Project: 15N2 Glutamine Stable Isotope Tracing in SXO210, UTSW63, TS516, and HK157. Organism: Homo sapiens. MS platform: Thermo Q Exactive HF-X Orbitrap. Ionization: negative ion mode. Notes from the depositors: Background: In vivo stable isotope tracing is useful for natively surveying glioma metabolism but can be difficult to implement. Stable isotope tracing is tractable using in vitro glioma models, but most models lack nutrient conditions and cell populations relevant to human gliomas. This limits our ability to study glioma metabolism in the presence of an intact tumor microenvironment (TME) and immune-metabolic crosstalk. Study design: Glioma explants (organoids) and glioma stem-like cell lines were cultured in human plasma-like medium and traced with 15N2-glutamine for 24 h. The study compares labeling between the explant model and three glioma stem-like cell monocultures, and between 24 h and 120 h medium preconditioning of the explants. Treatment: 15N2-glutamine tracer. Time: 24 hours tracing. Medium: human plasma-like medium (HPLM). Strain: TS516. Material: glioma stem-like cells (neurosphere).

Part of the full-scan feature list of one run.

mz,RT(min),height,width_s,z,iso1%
820.570,1.09,2.1e5,5,-,-
792.539,1.09,1.0e5,16,-,-
114.019,1.09,9.7e4,41,-,-
699.497,1.09,9.6e4,19,-,-
205.159,1.11,6.1e5,6,1,14
374.245,1.11,5.9e5,5,-,-
473.282,1.11,5.0e5,6,1,26
883.534,1.11,4.9e5,10,1,76
716.524,1.11,4.6e5,18,1,50
816.577,1.11,4.5e5,11,1,53
291.163,1.11,4.3e5,6,-,-
700.529,1.11,4.3e5,16,1,51
269.248,1.11,4.0e5,11,1,16
239.059,1.11,3.8e5,8,-,-
714.508,1.11,3.7e5,13,1,39
311.974,1.11,3.4e5,7,-,-
722.513,1.11,2.9e5,11,1,33
309.153,1.11,2.9e5,9,-,-
844.608,1.11,2.8e5,15,1,56
764.545,1.11,2.8e5,18,-,-
321.174,1.11,2.8e5,8,-,-
293.179,1.11,2.7e5,10,-,-
248.973,1.11,2.5e5,172,-,-
416.022,1.11,2.3e5,5,-,-
750.545,1.11,2.2e5,15,1,68
838.561,1.11,2.1e5,13,1,55
773.534,1.11,2.0e5,3,-,-
269.131,1.11,2.0e5,6,-,-
309.174,1.11,2.0e5,6,-,-
307.264,1.11,1.8e5,13,-,-
336.327,1.11,1.8e5,5,-,-
229.029,1.11,1.7e5,5,-,-
698.513,1.11,1.7e5,11,1,62
421.226,1.11,1.7e5,3,-,-
435.957,1.11,1.6e5,6,-,-
758.498,1.11,1.3e5,18,-,-
842.591,1.11,1.3e5,13,1,79
337.184,1.11,1.3e5,7,-,-
672.498,1.11,1.3e5,19,-,-
96.960,1.11,1.3e5,10,-,-
